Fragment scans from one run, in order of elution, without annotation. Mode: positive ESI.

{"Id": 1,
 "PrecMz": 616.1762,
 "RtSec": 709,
 "masses": [135.0028, 150.1272, 178.0104, 228.2282, 231.1812, 266.1745, 270.9787, 275.9581, 329.3134, 330.2422, 376.3120, 408.9265, 427.3236, 437.2751, 498.1478, 499.1448, 508.8849, 557.1672, 558.1686, 613.3646, 614.1870, 616.1769],
 "heights": [1342, 1482, 1412, 1271, 1647, 1294, 1765, 1530, 1317, 1412, 1953, 1342, 1388, 1342, 2164, 1317, 1930, 6401, 1812, 1294, 1412, 10000]}

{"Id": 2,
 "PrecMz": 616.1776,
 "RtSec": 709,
 "masses": [135.0098, 183.1721, 194.1046, 205.1885, 266.1735, 279.2376, 311.2998, 376.3011, 441.2713, 451.4337, 490.3846, 498.1505, 516.1434, 555.1624, 557.1627, 558.1624, 584.8872, 587.4458, 592.4585, 613.9250, 614.1686, 616.1744],
 "heights": [1111, 1071, 1293, 1071, 2827, 1091, 1212, 1071, 1232, 1152, 1212, 1152, 1434, 1071, 9980, 2991, 1132, 1373, 1313, 1111, 1656, 10000]}

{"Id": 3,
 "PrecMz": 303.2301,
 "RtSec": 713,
 "masses": [159.1143, 161.1315, 167.1100, 171.1163, 177.1643, 195.1428, 217.1572, 239.1064, 249.1779, 258.1286, 259.2361, 263.1375, 267.1982, 282.2017, 285.1850, 286.1234, 287.2321, 301.2032, 301.3345, 303.2266],
 "heights": [1167, 1053, 1259, 916, 1190, 1259, 1282, 1030, 572, 1213, 1167, 961, 618, 1670, 961, 549, 755, 1167, 1396, 10000]}

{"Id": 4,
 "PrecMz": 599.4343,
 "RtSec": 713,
 "masses": [177.1273, 186.0871, 195.0788, 268.1783, 271.0998, 286.3197, 297.2762, 317.2336, 317.7513, 319.1950, 320.1958, 331.2374, 337.2042, 337.2773, 338.2050, 353.1842, 444.8609, 484.2774, 512.1808, 563.4236, 597.3509, 599.4273],
 "heights": [940, 999, 955, 955, 896, 1968, 1263, 1630, 940, 4993, 1248, 896, 10000, 1307, 1439, 1013, 969, 969, 896, 999, 1307, 1851]}

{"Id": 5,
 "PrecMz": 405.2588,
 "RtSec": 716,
 "masses": [90.9762, 121.1035, 123.1157, 153.0625, 168.0013, 172.1156, 184.0807, 264.2696, 319.1931, 320.2001, 334.2322, 337.2004, 337.2722, 338.2754, 339.2769, 349.9822, 379.9898, 385.3545, 386.1754, 398.9229, 403.2633, 403.3073],
 "heights": [572, 413, 646, 456, 360, 646, 1250, 456, 1006, 434, 445, 688, 10000, 2224, 1197, 551, 657, 572, 381, 487, 413, 508]}

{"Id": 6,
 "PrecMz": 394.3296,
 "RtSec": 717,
 "masses": [186.0789, 269.1340, 311.2924, 328.3191, 328.6526, 342.9073, 347.2912, 347.4033, 347.7915, 349.0038, 349.2976, 350.3077, 351.2344, 351.3057, 352.3058, 354.2729, 360.7871, 365.3034, 366.2435, 390.2772, 392.2730, 394.3275],
 "heights": [1212, 1283, 1331, 1354, 1876, 1164, 2922, 1378, 2423, 1188, 1140, 4846, 1093, 10000, 3682, 1354, 1212, 1212, 1164, 1687, 1259, 6392]}

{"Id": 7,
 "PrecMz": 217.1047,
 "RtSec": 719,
 "masses": [175.0648, 183.0859, 205.1371, 210.8400, 215.1298, 217.1044],
 "heights": [898, 697, 858, 469, 576, 10000]}

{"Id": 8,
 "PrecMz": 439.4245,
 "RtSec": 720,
 "masses": [107.9654, 127.1205, 158.1719, 183.1829, 201.1996, 247.1372, 252.0893, 260.9438, 283.2613, 284.2596, 302.1125, 326.3012, 329.1907, 333.2727, 354.2737, 375.2258, 396.2408, 399.2375, 421.3466, 422.2335, 437.3004, 439.4227],
 "heights": [1069, 1115, 1053, 870, 916, 672, 794, 962, 3955, 886, 733, 901, 672, 825, 947, 809, 687, 703, 977, 764, 1313, 10000]}

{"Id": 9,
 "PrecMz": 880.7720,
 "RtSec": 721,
 "masses": [112.0292, 196.1144, 200.1652, 211.2072, 268.2730, 270.9756, 288.9212, 350.3025, 351.3023, 352.3058, 357.1526, 376.2327, 482.2390, 483.3060, 549.3180, 553.4570, 554.4601, 555.4735, 556.2631, 685.2607, 740.9788, 757.3967],
 "heights": [425, 301, 414, 331, 331, 408, 384, 10000, 1531, 461, 349, 367, 307, 349, 343, 6099, 3523, 685, 343, 349, 384, 307]}

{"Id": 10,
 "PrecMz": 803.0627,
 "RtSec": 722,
 "masses": [116.0528, 146.9908, 172.1155, 173.1186, 174.1075, 184.0730, 203.1833, 318.1987, 422.4993, 432.5148, 432.9949, 433.9972, 434.9928, 435.9958, 436.9898, 471.1047, 472.1033, 473.0988, 474.1051, 475.3165, 551.8489, 803.0645],
 "heights": [1709, 194, 6538, 287, 298, 1317, 188, 188, 194, 235, 10000, 1920, 4858, 1266, 556, 2896, 707, 1289, 197, 243, 197, 469]}

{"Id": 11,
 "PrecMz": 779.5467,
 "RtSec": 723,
 "masses": [125.0022, 129.0531, 184.0713, 219.9171, 311.3102, 353.1620, 392.7859, 403.3358, 409.0285, 409.0796, 410.0312, 429.2636, 442.1788, 449.3387, 455.3151, 456.3349, 593.5293, 638.5793, 752.5734, 776.5361, 776.6111, 779.5511],
 "heights": [1263, 1677, 5337, 1438, 1329, 1307, 1263, 1438, 1765, 1177, 1438, 1329, 1220, 1155, 1242, 1177, 1285, 1699, 1177, 1242, 1896, 10000]}

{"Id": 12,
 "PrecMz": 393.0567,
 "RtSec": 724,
 "masses": [116.0537, 117.0556, 118.0503, 129.0643, 132.9825, 135.0028, 144.1025, 151.1091, 172.1157, 174.1075, 183.0805, 188.9676, 204.0852, 206.0836, 227.0813, 263.1473, 281.8910, 332.3432, 350.3033, 351.3142, 391.3319, 393.0563],
 "heights": [2861, 514, 804, 431, 464, 929, 854, 506, 10000, 904, 547, 456, 2578, 439, 539, 489, 448, 531, 647, 572, 779, 6934]}

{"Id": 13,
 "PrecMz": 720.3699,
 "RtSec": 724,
 "masses": [104.1087, 116.0531, 145.1028, 172.1157, 173.1191, 184.0734, 185.0727, 204.0864, 227.0753, 350.3022, 351.3097, 393.0550, 394.0570, 395.0516, 401.2999, 419.3390, 440.9283, 441.2962, 506.2843, 516.9076, 717.5805, 718.6017],
 "heights": [445, 1575, 426, 4905, 1377, 9106, 933, 871, 389, 4299, 482, 10000, 3440, 1934, 408, 463, 432, 402, 445, 408, 1403, 1143]}

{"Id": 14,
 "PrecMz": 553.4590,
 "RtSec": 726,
 "masses": [160.0874, 176.0615, 217.1017, 243.8443, 254.2584, 274.2614, 364.2735, 368.3224, 377.2987, 385.3705, 419.1746, 420.3013, 510.0663, 513.4260, 519.4957, 529.1187, 536.4984, 537.4186, 537.5266, 550.3201, 551.5137, 553.4567],
 "heights": [251, 243, 202, 276, 239, 280, 239, 214, 206, 301, 404, 210, 206, 206, 210, 219, 301, 210, 260, 227, 363, 10000]}

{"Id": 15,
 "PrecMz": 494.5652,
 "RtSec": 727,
 "masses": [123.0849, 135.0081, 158.9613, 201.1518, 206.0302, 226.9523, 242.3022, 280.6993, 288.9216, 295.1927, 308.2941, 369.3582, 382.3292, 383.7938, 404.3595, 429.3666, 434.3668, 450.2545, 451.1206, 492.2432, 492.4667, 494.5649],
 "heights": [1338, 1198, 1138, 1078, 1038, 1238, 1277, 1776, 1078, 1038, 1018, 998, 958, 1377, 998, 938, 1277, 1018, 958, 1338, 1138, 10000]}

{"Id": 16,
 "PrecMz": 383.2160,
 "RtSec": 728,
 "masses": [100.0771, 116.0533, 118.0488, 131.0845, 153.1243, 154.9398, 156.1386, 172.1145, 172.1489, 173.1189, 174.1121, 184.8892, 193.2017, 219.1416, 223.2678, 246.1870, 261.2140, 275.2413, 327.2006, 362.7597, 381.2975, 383.2158],
 "heights": [565, 1609, 438, 497, 556, 565, 438, 10000, 632, 1752, 674, 388, 396, 497, 463, 472, 413, 421, 497, 421, 1137, 8999]}

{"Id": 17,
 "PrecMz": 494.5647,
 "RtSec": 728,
 "masses": [123.1203, 132.9848, 135.0015, 148.0811, 162.9429, 184.0755, 238.9527, 240.0985, 270.3207, 288.9178, 291.2669, 313.1988, 359.2997, 382.1387, 397.1605, 449.2881, 477.3306, 491.3037, 491.3679, 491.3984, 492.4537, 494.5645],
 "heights": [1063, 930, 1628, 764, 964, 997, 748, 1063, 797, 997, 814, 814, 1063, 1096, 864, 764, 997, 1080, 1246, 764, 880, 10000]}

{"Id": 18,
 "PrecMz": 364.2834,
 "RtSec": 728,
 "masses": [131.0025, 156.1376, 164.9484, 172.1166, 173.1164, 174.1076, 179.1781, 205.8904, 226.9504, 236.1064, 243.2170, 251.8840, 278.8686, 283.1321, 301.8739, 337.2119, 338.1591, 340.2190, 341.2439, 362.2453, 362.3012, 364.2825],
 "heights": [1626, 1262, 1116, 1093, 1238, 1165, 1262, 898, 2524, 1383, 1530, 1530, 1044, 971, 656, 704, 850, 922, 1238, 1335, 971, 10000]}

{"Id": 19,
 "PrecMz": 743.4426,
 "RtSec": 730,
 "masses": [116.0527, 135.0030, 172.1163, 173.1128, 184.0733, 185.0750, 255.1861, 302.9296, 313.1320, 383.2159, 384.2191, 385.2080, 599.5062, 600.5068, 601.5106, 603.4082, 603.5241, 657.7132, 740.4910, 740.5316, 740.5862, 741.5361],
 "heights": [3066, 1449, 5190, 1512, 2164, 1597, 1576, 1302, 1366, 10000, 3193, 2542, 2059, 2037, 1512, 1366, 1660, 1681, 1702, 1366, 1387, 2983]}

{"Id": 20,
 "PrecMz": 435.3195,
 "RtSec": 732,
 "masses": [154.9818, 157.0945, 178.9943, 202.9567, 203.0332, 228.1051, 240.0676, 264.1847, 270.1506, 274.1725, 296.9014, 301.2207, 337.2081, 370.8668, 381.3065, 392.8767, 395.2471, 405.0522, 433.2809, 433.3233, 433.3551, 435.3158],
 "heights": [1104, 1265, 1044, 903, 984, 944, 1205, 1064, 923, 1144, 1024, 1104, 884, 944, 1124, 923, 1004, 964, 1044, 1044, 2551, 10000]}

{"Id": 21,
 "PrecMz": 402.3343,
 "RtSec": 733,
 "masses": [115.9644, 119.0580, 122.0626, 135.0029, 135.1185, 164.0958, 182.0613, 208.1037, 224.1250, 335.2519, 336.2644, 337.2638, 339.6721, 340.0023, 358.2667, 362.0133, 365.2314, 385.2378, 389.2520, 392.8333, 400.2117, 402.3328],
 "heights": [911, 927, 911, 959, 845, 1041, 911, 1057, 829, 3984, 1041, 845, 1219, 959, 975, 1219, 878, 1122, 1089, 845, 10000, 6860]}

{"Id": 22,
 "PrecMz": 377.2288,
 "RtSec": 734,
 "masses": [119.0624, 154.9472, 156.1383, 156.8955, 157.1418, 190.1653, 192.9556, 197.0660, 220.9603, 222.2253, 261.1432, 326.9128, 333.2475, 337.2302, 337.2704, 338.2433, 363.3327, 365.1404, 374.3745, 375.2200, 375.3741, 377.2238],
 "heights": [1152, 864, 10000, 752, 2080, 704, 640, 928, 752, 752, 784, 816, 768, 768, 784, 864, 704, 736, 800, 1536, 880, 1632]}

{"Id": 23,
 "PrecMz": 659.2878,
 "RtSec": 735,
 "masses": [168.1073, 176.1514, 184.0757, 197.0604, 264.2689, 307.1946, 324.1981, 338.1738, 351.2312, 391.1584, 451.1547, 479.3516, 520.5386, 523.1709, 557.1354, 565.8928, 616.1699, 617.1790, 617.4954, 620.4860, 644.6562, 659.2853],
 "heights": [89, 92, 101, 112, 108, 116, 114, 92, 103, 249, 91, 110, 112, 89, 103, 89, 268, 275, 146, 123, 89, 10000]}

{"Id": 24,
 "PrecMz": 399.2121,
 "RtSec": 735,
 "masses": [136.0757, 137.0795, 156.1392, 172.1195, 188.9488, 211.1001, 222.1837, 243.0730, 244.0714, 264.9553, 266.0319, 283.2661, 306.0620, 337.0110, 338.1262, 356.6564, 358.9943, 365.1533, 366.1536, 367.7500, 378.0222, 399.2107],
 "heights": [71, 111, 275, 70, 67, 72, 66, 102, 72, 66, 66, 67, 67, 79, 67, 80, 87, 155, 71, 82, 98, 10000]}

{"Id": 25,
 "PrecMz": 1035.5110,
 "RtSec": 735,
 "masses": [172.1202, 270.9789, 290.0116, 310.9277, 344.2505, 360.0358, 366.2821, 395.2680, 399.2103, 400.2155, 401.2054, 402.2953, 412.2821, 450.3308, 489.5345, 553.4539, 554.4844, 580.4341, 616.2021, 654.6033, 659.2794, 748.5282],
 "heights": [784, 798, 755, 926, 1054, 912, 741, 812, 10000, 4387, 1382, 755, 741, 1011, 784, 726, 1111, 883, 741, 812, 798, 741]}

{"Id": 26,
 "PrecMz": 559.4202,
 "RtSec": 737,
 "masses": [103.0918, 146.0658, 149.1267, 150.1297, 164.0142, 190.0089, 221.0638, 226.9614, 256.2634, 257.2680, 259.2235, 288.2924, 383.2951, 419.3066, 476.1747, 485.8382, 512.8886, 519.4865, 540.4146, 557.3935, 557.4664, 559.4182],
 "heights": [983, 862, 817, 1089, 878, 1074, 953, 771, 4946, 1301, 787, 983, 847, 847, 862, 878, 817, 787, 802, 923, 1422, 10000]}

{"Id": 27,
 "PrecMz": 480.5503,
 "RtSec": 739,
 "masses": [116.0523, 195.1179, 211.1003, 229.2307, 257.1545, 283.2694, 287.0334, 300.1579, 312.1149, 315.0012, 334.9426, 394.0967, 421.4366, 435.2302, 437.3170, 439.1287, 440.3687, 441.1338, 477.3915, 478.3370, 478.4357, 480.5475],
 "heights": [1511, 1487, 1439, 1271, 1415, 1175, 1318, 1750, 1439, 1247, 1175, 1175, 1343, 1199, 1223, 3789, 1199, 2494, 1247, 1343, 1847, 10000]}

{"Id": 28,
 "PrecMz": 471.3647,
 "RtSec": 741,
 "masses": [116.0544, 117.0492, 128.9921, 140.0533, 140.1451, 167.9938, 184.0674, 187.0985, 191.1051, 200.9572, 301.2173, 333.9526, 351.1155, 393.3187, 401.3000, 431.1523, 437.3377, 442.1873, 469.2645, 469.3238, 469.3809, 471.3630],
 "heights": [1798, 1295, 1079, 1223, 1055, 1175, 1247, 1223, 1151, 1390, 1199, 1055, 1079, 1390, 1559, 1367, 1151, 1175, 1703, 1367, 1031, 10000]}

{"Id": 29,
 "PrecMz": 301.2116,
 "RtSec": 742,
 "masses": [145.1172, 183.1156, 222.2371, 231.1027, 239.2389, 240.2402, 253.1364, 255.0525, 257.2439, 258.2496, 259.2524, 259.8712, 275.2512, 275.8723, 276.2661, 276.2956, 282.2755, 297.7422, 299.1898, 301.2109],
 "heights": [735, 335, 645, 529, 516, 1200, 606, 916, 1058, 1948, 1497, 400, 1329, 374, 581, 349, 723, 349, 620, 10000]}

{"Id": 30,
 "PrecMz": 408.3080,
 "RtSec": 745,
 "masses": [108.0395, 135.0064, 136.0715, 178.1179, 179.1291, 184.0743, 206.1519, 220.1613, 221.1763, 222.1732, 236.1635, 249.2628, 250.1784, 251.1881, 264.2668, 265.2729, 266.1705, 331.2193, 332.9057, 363.3264, 371.1695, 383.2012],
 "heights": [1616, 3232, 2471, 3372, 1848, 2932, 1848, 1501, 7393, 1893, 6099, 1316, 10000, 1802, 1362, 2032, 5518, 1432, 1779, 1548, 1571, 1963]}

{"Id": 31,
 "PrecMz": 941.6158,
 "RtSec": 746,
 "masses": [134.0172, 221.1751, 236.1582, 237.1624, 250.1715, 353.2366, 360.1600, 408.3137, 409.2834, 410.2917, 416.9174, 495.2883, 553.4550, 553.5002, 604.5172, 659.3504, 660.3600, 685.3823, 908.5563, 937.5908, 939.7554, 941.6103],
 "heights": [1305, 2091, 1139, 1118, 1387, 1160, 1305, 2112, 3582, 1698, 1242, 1118, 2629, 1160, 1636, 1842, 1160, 1201, 1221, 1160, 1573, 10000]}

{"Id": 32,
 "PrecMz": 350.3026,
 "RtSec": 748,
 "masses": [122.1021, 125.0004, 153.0011, 163.1538, 180.1730, 184.0736, 185.0770, 193.1933, 239.2326, 256.2604, 264.2690, 265.2700, 267.1332, 301.7389, 307.2761, 311.1030, 311.2504, 322.2549, 341.7917, 343.2863, 348.2980, 350.3018],
 "heights": [1160, 1087, 942, 1069, 851, 10000, 2681, 724, 1014, 960, 3787, 1539, 779, 1014, 960, 906, 1051, 996, 1160, 4258, 1305, 1250]}

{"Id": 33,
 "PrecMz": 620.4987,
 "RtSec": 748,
 "masses": [206.9711, 269.9366, 287.9409, 291.9400, 311.9497, 329.9555, 351.9595, 353.9601, 373.9675, 393.9674, 413.9727, 415.9726, 455.9784, 457.9863, 475.9907, 477.9848, 495.9875, 540.0024, 541.0195, 558.0157, 559.0146, 620.4981],
 "heights": [2063, 4021, 2188, 1693, 2751, 3086, 3052, 1746, 2205, 3757, 5063, 3650, 2046, 3069, 4885, 2998, 1693, 10000, 1641, 2769, 3210, 3157]}

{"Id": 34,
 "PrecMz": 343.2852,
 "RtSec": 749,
 "masses": [98.9851, 124.9963, 133.1019, 151.1532, 156.1436, 163.1437, 166.0621, 184.0764, 230.1507, 244.0713, 248.2366, 250.2483, 264.2657, 265.2703, 272.0413, 285.2894, 324.3270, 325.3015, 341.2318, 341.2593, 341.3084, 343.2873],
 "heights": [1014, 1396, 1036, 2072, 1621, 1081, 811, 10000, 1621, 789, 721, 1239, 4099, 1171, 586, 1373, 766, 1194, 1306, 2297, 856, 1396]}

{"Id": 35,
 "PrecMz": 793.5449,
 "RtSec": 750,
 "masses": [135.1232, 146.9800, 184.0746, 185.0753, 215.0656, 265.2598, 534.8798, 541.4078, 542.4906, 542.6820, 543.4876, 544.5195, 650.5290, 652.5554, 666.4821, 669.4940, 703.6055, 725.5607, 726.5601, 726.6385, 754.5239, 793.5479],
 "heights": [1301, 3125, 2583, 1107, 1010, 1282, 1068, 1010, 2700, 1010, 1768, 1359, 1768, 1068, 3979, 1321, 1029, 10000, 5107, 971, 1088, 4854]}

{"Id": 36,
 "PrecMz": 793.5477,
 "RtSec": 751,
 "masses": [146.9802, 184.0757, 185.0732, 264.2656, 343.2282, 365.1364, 371.2707, 380.2674, 454.1608, 542.4862, 543.4951, 559.4204, 600.8292, 649.5261, 666.4780, 667.4663, 725.5555, 726.5536, 727.5541, 733.5375, 789.5974, 791.6161],
 "heights": [1337, 1732, 1337, 1337, 1315, 2255, 2986, 1337, 1357, 6074, 3423, 1252, 1357, 1294, 1899, 1670, 10000, 4614, 2443, 1523, 2380, 1816]}

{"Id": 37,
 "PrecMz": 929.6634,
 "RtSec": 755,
 "masses": [116.0551, 118.0524, 172.1144, 173.1210, 174.1137, 283.2624, 399.1923, 400.1917, 401.1877, 402.1906, 417.2078, 494.3186, 542.4849, 553.4496, 666.4838, 667.4914, 697.5206, 725.5431, 726.5609, 793.5322, 925.4484, 927.7305],
 "heights": [1427, 485, 7393, 1331, 590, 485, 10000, 2502, 1075, 670, 555, 590, 1190, 1260, 2361, 1287, 546, 1665, 793, 626, 511, 987]}

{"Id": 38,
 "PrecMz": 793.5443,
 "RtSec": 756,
 "masses": [146.9839, 163.1487, 172.1132, 184.0721, 234.0709, 238.2548, 415.1656, 423.2563, 519.0408, 542.4869, 543.4944, 551.4841, 666.4818, 720.1239, 725.5550, 726.5529, 727.5487, 728.5642, 729.1295, 739.5350, 791.6123, 793.5436],
 "heights": [1765, 853, 1553, 1765, 1248, 883, 1447, 898, 867, 5479, 2649, 913, 3530, 1005, 10000, 4824, 1598, 1355, 928, 989, 1278, 3638]}

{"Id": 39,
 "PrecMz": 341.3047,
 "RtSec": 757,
 "masses": [125.0022, 166.0672, 173.1582, 184.0725, 185.0812, 236.2347, 250.2567, 256.2584, 264.2673, 265.2700, 270.9754, 282.2318, 284.0972, 301.1688, 301.2413, 339.1037, 339.1880, 339.2540, 339.2833, 341.3012],
 "heights": [1147, 616, 856, 10000, 805, 770, 959, 873, 3921, 599, 497, 548, 753, 702, 1113, 565, 668, 668, 1130, 2603]}

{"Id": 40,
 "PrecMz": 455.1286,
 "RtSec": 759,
 "masses": [116.0541, 144.1065, 154.8902, 165.9723, 172.1159, 185.1409, 213.1289, 270.0229, 273.0564, 300.1336, 309.2103, 327.2293, 353.1208, 371.2578, 406.3269, 415.1839, 416.1944, 417.1969, 452.4220, 452.5219, 453.5241, 455.1298],
 "heights": [1120, 1680, 1023, 1699, 1892, 1371, 1351, 1100, 1062, 1042, 1100, 1139, 1216, 1525, 1100, 10000, 1949, 1139, 1390, 4768, 1544, 4016]}

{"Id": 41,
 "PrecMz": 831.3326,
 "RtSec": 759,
 "masses": [116.0528, 140.1458, 172.1143, 173.1219, 184.0734, 185.0708, 285.0331, 382.0582, 384.0548, 415.1952, 416.1885, 436.1620, 438.5067, 439.1322, 440.1353, 441.1283, 442.1311, 455.1331, 475.3367, 726.5511, 827.6852, 828.7062],
 "heights": [1639, 679, 4258, 403, 3665, 506, 800, 840, 391, 1151, 737, 535, 765, 10000, 3215, 5737, 1760, 466, 391, 397, 500, 443]}

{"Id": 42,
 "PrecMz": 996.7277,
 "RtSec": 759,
 "masses": [172.1145, 244.1800, 323.2560, 415.1875, 416.1939, 543.4888, 599.4689, 600.4438, 601.4781, 602.5073, 603.5088, 603.5620, 604.5244, 605.5305, 606.3582, 606.5299, 609.6912, 667.5038, 725.5507, 726.5707, 727.5702, 929.4991],
 "heights": [323, 304, 959, 1081, 707, 538, 351, 323, 290, 753, 356, 281, 10000, 3450, 271, 1062, 318, 431, 576, 332, 398, 449]}

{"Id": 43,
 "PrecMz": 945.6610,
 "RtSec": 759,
 "masses": [116.0536, 172.1156, 243.0649, 300.1419, 314.9939, 415.1874, 416.1916, 417.1846, 418.1922, 447.3495, 457.3217, 522.6050, 542.4918, 550.6285, 603.5298, 666.4923, 667.4718, 687.3876, 726.5559, 941.6134, 942.6190, 943.6301],
 "heights": [952, 1947, 539, 441, 448, 10000, 2423, 2590, 1113, 595, 448, 448, 574, 539, 553, 504, 441, 504, 455, 735, 1135, 448]}

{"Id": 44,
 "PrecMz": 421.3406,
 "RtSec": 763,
 "masses": [116.0533, 166.0620, 172.1148, 184.0714, 216.9220, 217.1954, 234.0388, 254.2510, 255.2572, 264.2719, 282.2821, 299.9942, 300.2949, 310.3121, 321.1483, 371.2337, 382.0755, 389.2558, 391.3316, 400.0841, 402.0915, 421.3390],
 "heights": [358, 346, 919, 638, 334, 435, 388, 721, 406, 328, 358, 459, 334, 382, 370, 429, 739, 543, 352, 1401, 322, 10000]}

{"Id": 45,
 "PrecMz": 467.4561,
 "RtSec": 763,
 "masses": [128.1435, 130.1564, 135.0005, 143.0174, 183.1876, 184.0727, 185.0379, 201.1940, 238.2209, 264.2654, 282.2953, 289.0766, 311.2935, 312.2938, 313.2971, 353.2889, 400.8094, 426.3161, 464.4178, 465.3318, 465.4292, 467.4572],
 "heights": [829, 1002, 751, 1080, 1941, 814, 845, 876, 1002, 829, 829, 845, 2003, 892, 829, 751, 923, 814, 751, 1847, 829, 10000]}

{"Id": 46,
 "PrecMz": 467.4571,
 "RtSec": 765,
 "masses": [118.0827, 128.1435, 128.9513, 143.1674, 144.1454, 157.1662, 183.1898, 184.1861, 201.1997, 205.1884, 250.0961, 255.1095, 279.2041, 310.2750, 311.2897, 312.3026, 325.2844, 367.2307, 437.3540, 464.5166, 465.3318, 467.4550],
 "heights": [1237, 1237, 1403, 1422, 1299, 1196, 1464, 1093, 1257, 1052, 1031, 1793, 1237, 1031, 3176, 1876, 1072, 1113, 1237, 1216, 2289, 10000]}

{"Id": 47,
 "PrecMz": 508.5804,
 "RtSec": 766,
 "masses": [124.0783, 189.9128, 199.1836, 211.1059, 264.2784, 270.3206, 272.3399, 308.2591, 336.2439, 389.2518, 424.1821, 429.4366, 441.4006, 465.3320, 469.2512, 471.3638, 490.7677, 492.5594, 503.5027, 505.4561, 506.4802, 508.5818],
 "heights": [906, 934, 555, 1002, 798, 636, 704, 623, 771, 690, 636, 582, 853, 595, 663, 609, 663, 609, 677, 595, 812, 10000]}

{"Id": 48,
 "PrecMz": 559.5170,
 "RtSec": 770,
 "masses": [135.0027, 167.0508, 202.9877, 284.2891, 336.9338, 341.3207, 352.9111, 374.2969, 392.3834, 423.3503, 477.9955, 492.3251, 515.3203, 520.3835, 550.9091, 556.3636, 556.4711, 556.5523, 556.5851, 557.3823, 557.4573, 559.5126],
 "heights": [1020, 927, 696, 819, 665, 881, 1113, 711, 696, 773, 680, 696, 850, 696, 788, 834, 696, 680, 788, 804, 1392, 10000]}

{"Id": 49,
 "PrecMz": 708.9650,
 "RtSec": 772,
 "masses": [124.9993, 126.9993, 173.0770, 174.9514, 184.0723, 185.0748, 186.0784, 187.0767, 356.2878, 356.3483, 357.3514, 362.2744, 378.3350, 488.6800, 556.9092, 563.5369, 564.5593, 628.4924, 704.5746, 705.5787, 706.5768, 708.9619],
 "heights": [862, 490, 514, 451, 10000, 4404, 3066, 451, 514, 2308, 1122, 545, 743, 490, 458, 466, 482, 506, 601, 6514, 2996, 5864]}

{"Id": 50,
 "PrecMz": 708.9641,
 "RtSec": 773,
 "masses": [61.0082, 105.1122, 124.9966, 149.0878, 150.1248, 158.9588, 173.0756, 174.0813, 184.0739, 185.0764, 186.0786, 326.0675, 350.2471, 350.3049, 352.1753, 356.3481, 357.3519, 388.1433, 705.5779, 706.4679, 706.5787, 708.9596],
 "heights": [612, 574, 1119, 508, 997, 517, 555, 555, 10000, 5605, 1619, 565, 517, 875, 527, 527, 555, 574, 6914, 781, 1853, 3245]}

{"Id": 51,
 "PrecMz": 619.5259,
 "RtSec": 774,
 "masses": [269.9368, 323.2581, 329.9489, 331.9562, 333.9500, 351.9592, 391.9768, 393.9673, 413.9644, 414.9755, 455.9874, 475.9926, 477.9828, 478.9896, 540.0081, 541.0049, 558.0166, 559.0195, 616.4759, 617.1722, 617.5093, 619.5291],
 "heights": [1980, 1775, 1613, 2081, 2469, 3530, 1775, 3123, 1857, 1775, 4775, 1980, 5654, 2020, 10000, 2266, 2979, 1674, 2062, 1735, 2000, 3203]}

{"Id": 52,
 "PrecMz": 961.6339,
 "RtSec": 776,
 "masses": [116.0522, 172.1160, 173.1174, 227.0796, 228.0833, 229.0706, 431.1653, 432.1649, 433.1661, 434.3460, 447.1516, 522.6140, 542.4989, 548.4830, 559.5049, 600.4583, 666.4747, 668.4898, 725.5618, 726.5684, 793.5439, 959.6758],
 "heights": [729, 1458, 602, 6538, 634, 866, 10000, 4404, 2355, 655, 623, 1562, 2620, 634, 612, 612, 2334, 1256, 1985, 908, 781, 760]}

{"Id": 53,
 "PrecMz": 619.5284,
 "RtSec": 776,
 "masses": [186.9596, 191.9568, 269.9309, 274.9292, 287.9462, 289.9426, 290.9373, 292.9256, 323.2528, 351.9607, 391.9775, 393.9720, 413.9710, 415.9695, 455.9878, 475.9910, 477.9877, 540.0071, 558.0131, 617.4933, 617.5667, 619.5233],
 "heights": [2578, 2036, 1765, 1765, 2150, 2014, 2285, 2104, 3123, 3350, 2805, 3870, 6265, 1765, 3054, 5405, 7354, 10000, 5137, 3235, 2172, 7559]}

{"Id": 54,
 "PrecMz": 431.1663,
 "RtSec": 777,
 "masses": [116.0543, 145.9887, 163.0699, 166.1082, 169.9131, 172.1169, 187.9187, 204.0837, 226.9487, 227.0780, 228.0839, 229.0658, 245.0822, 265.1721, 311.2925, 316.1075, 318.8628, 334.1378, 407.3022, 428.9048, 429.3253, 431.1642],
 "heights": [2627, 961, 1255, 1000, 1177, 2744, 980, 902, 3176, 9155, 1059, 1960, 1098, 1157, 1686, 1196, 1157, 1313, 961, 1078, 1216, 10000]}

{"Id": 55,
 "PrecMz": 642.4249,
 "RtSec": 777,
 "masses": [93.0687, 150.1263, 295.9453, 309.1858, 311.3065, 380.9613, 407.2902, 422.8878, 427.2536, 431.1672, 516.9074, 573.2685, 574.2859, 599.4828, 602.5021, 606.8883, 623.3840, 639.3996, 639.4480, 640.3317, 640.5666, 642.4203],
 "heights": [521, 970, 467, 628, 808, 476, 602, 503, 467, 539, 530, 485, 467, 978, 682, 565, 503, 835, 673, 565, 574, 10000]}

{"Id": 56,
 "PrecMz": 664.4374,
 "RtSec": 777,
 "masses": [113.1187, 135.1138, 150.1264, 152.1407, 270.9754, 327.9388, 353.3488, 373.2275, 431.1747, 542.9274, 558.4321, 621.3732, 621.4922, 622.0480, 631.6898, 660.6044, 661.4099, 661.5474, 662.4505, 662.5511, 662.6536, 664.4357],
 "heights": [974, 940, 2205, 1145, 1111, 1008, 957, 940, 974, 991, 1042, 1094, 1042, 957, 1025, 1196, 1624, 1555, 2854, 1418, 957, 10000]}

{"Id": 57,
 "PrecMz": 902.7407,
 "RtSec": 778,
 "masses": [173.0744, 228.1351, 265.9732, 354.9706, 400.1325, 407.2540, 409.1962, 431.1638, 461.3480, 494.5649, 495.5684, 496.5672, 542.4848, 543.4946, 603.3146, 652.6001, 667.4611, 777.5792, 781.6648, 835.6401, 899.6483, 899.7618],
 "heights": [2769, 1423, 1366, 1346, 1481, 1307, 2212, 2173, 1346, 10000, 2212, 1962, 1538, 1692, 1192, 1942, 1384, 1289, 1192, 2058, 1384, 1520]}

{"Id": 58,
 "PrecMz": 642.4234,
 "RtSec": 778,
 "masses": [116.0543, 128.1458, 148.0931, 149.0003, 150.1256, 172.1201, 311.3171, 337.1605, 471.1089, 505.8813, 576.4847, 599.4775, 600.4814, 601.4740, 633.4567, 639.3559, 639.4084, 639.5566, 640.4113, 640.4564, 640.5689, 642.4199],
 "heights": [540, 540, 540, 561, 701, 791, 621, 571, 791, 591, 580, 841, 921, 851, 561, 671, 751, 781, 1532, 941, 1011, 10000]}

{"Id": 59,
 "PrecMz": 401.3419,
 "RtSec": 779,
 "masses": [95.0831, 96.0879, 108.0894, 133.1064, 135.0005, 136.0872, 175.1152, 177.1300, 184.0743, 186.1360, 195.1762, 236.0328, 340.3730, 350.0049, 365.3112, 377.9900, 378.7476, 380.2428, 383.3104, 387.7573, 389.7528, 401.3401],
 "heights": [797, 708, 719, 697, 719, 697, 807, 885, 1073, 829, 786, 807, 896, 797, 786, 719, 840, 797, 1040, 852, 1140, 10000]}

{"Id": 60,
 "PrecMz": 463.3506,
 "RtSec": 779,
 "masses": [151.1188, 157.0999, 164.0600, 164.1085, 184.0700, 216.0531, 260.9437, 270.9729, 326.8981, 346.3026, 349.1937, 384.2500, 399.2771, 415.2369, 423.3204, 424.3380, 442.3586, 445.3313, 461.2925, 461.3379, 461.3713, 463.3492],
 "heights": [1052, 1320, 1196, 1237, 1176, 1113, 948, 1340, 1093, 866, 1526, 948, 1340, 1257, 2825, 1237, 1052, 928, 990, 2227, 3650, 10000]}

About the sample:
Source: Streptococcus gordonii
Instrument: maXis
Sample: material: biofilm extract
Title: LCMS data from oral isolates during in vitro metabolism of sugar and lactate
